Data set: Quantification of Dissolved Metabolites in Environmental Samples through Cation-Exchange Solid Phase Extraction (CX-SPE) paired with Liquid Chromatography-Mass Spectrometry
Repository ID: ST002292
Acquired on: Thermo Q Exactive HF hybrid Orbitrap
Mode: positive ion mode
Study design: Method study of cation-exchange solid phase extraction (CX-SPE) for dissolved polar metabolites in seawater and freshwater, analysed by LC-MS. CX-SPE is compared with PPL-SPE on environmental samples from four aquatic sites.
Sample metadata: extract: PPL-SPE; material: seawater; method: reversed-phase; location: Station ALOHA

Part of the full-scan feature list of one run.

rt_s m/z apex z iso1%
646 475.298 6.2e4 - -
647 347.212 3.5e5 1 28
647 211.581 9.0e4 - -
647 546.401 8.4e4 - -
647 95.050 2.8e5 - -
648 502.374 9.5e4 1 38
648 209.987 1.0e5 - -
648 331.226 8.0e4 - -
648 209.077 1.4e5 - -
648 420.290 1.2e5 - -
648 91.030 1.0e5 - -
648 458.348 9.7e4 1 40
649 188.564 4.3e5 2 12
649 370.296 2.2e5 1 23
649 281.169 9.4e4 - -
649 317.940 6.2e4 - -
649 283.097 6.2e4 - -
649 123.545 1.4e5 - -
649 332.965 7.9e4 - -
649 208.117 7.7e4 - -
649 238.199 7.5e4 - -
650 414.322 1.6e5 1 24
650 388.306 6.5e4 - -
650 340.285 6.2e4 - -
650 332.295 1.2e5 - -
650 333.106 1.3e5 - -
650 269.190 1.2e5 - -
650 365.230 8.1e4 - -
651 360.275 3.7e5 1 22
651 326.269 7.3e4 - -
651 375.251 6.9e4 - -
651 411.094 2.5e5 1 25
651 297.083 2.3e5 - -
651 223.064 1.8e5 - -
651 216.097 1.5e5 - -
651 371.102 1.3e5 - -
651 406.139 1.3e5 1 17
651 390.111 1.1e5 - -
651 434.170 9.4e4 - -
651 190.072 8.8e4 - -
651 391.109 8.6e4 - -
652 130.522 7.4e4 - -
653 307.911 8.3e4 - -
653 267.175 2.1e5 1 25
653 393.305 6.9e4 - -
653 548.244 6.2e4 1 38
654 614.484 6.7e4 - -
654 254.248 6.3e4 - -
654 143.011 2.8e5 - -
654 570.458 1.7e5 1 30
654 141.014 8.9e4 - -
655 330.337 6.3e4 - -
655 526.432 3.9e5 1 33
655 232.170 7.1e4 - -
655 124.041 9.8e4 - -
656 296.971 2.7e5 - -
656 162.547 7.5e4 - -
656 217.075 6.7e4 - -
657 343.097 1.3e5 - -
657 412.249 1.3e5 1 27
657 184.038 7.0e4 - -
657 121.029 6.5e4 - -
657 205.086 2.8e5 1 13
657 190.050 2.6e5 - -
657 421.353 1.1e5 - -
657 351.100 1.0e5 - -
657 330.170 9.3e4 - -
657 397.096 6.6e4 - -
657 250.072 6.0e4 - -
657 332.965 2.0e5 1 24
658 487.361 6.5e4 - -
658 297.243 2.5e5 1 21
658 443.335 1.5e5 1 29
658 271.206 8.3e4 - -
658 265.253 7.2e4 - -
658 283.263 3.7e5 1 23
658 377.327 1.7e5 - -
658 422.384 6.7e4 - -
659 195.123 6.7e4 - -
659 222.547 6.4e4 - -
659 303.232 9.5e4 - -
659 350.327 3.5e5 1 22
659 333.300 7.4e4 - -
659 151.097 6.3e4 - -
660 355.282 1.2e5 - -
660 399.309 8.1e4 - -
660 329.211 9.9e4 1 29
661 102.092 2.0e5 - -
661 209.077 1.2e5 - -
662 388.270 2.5e5 - -
662 124.041 9.8e4 - -
662 279.232 1.9e5 1 21
662 393.225 9.1e4 - -
662 210.104 8.1e4 - -
662 251.131 7.7e4 - -
662 223.636 6.6e4 - -
663 173.133 2.6e5 1 18
663 231.625 2.6e5 2 31
663 467.223 2.3e5 1 22
663 255.211 2.1e5 1 21
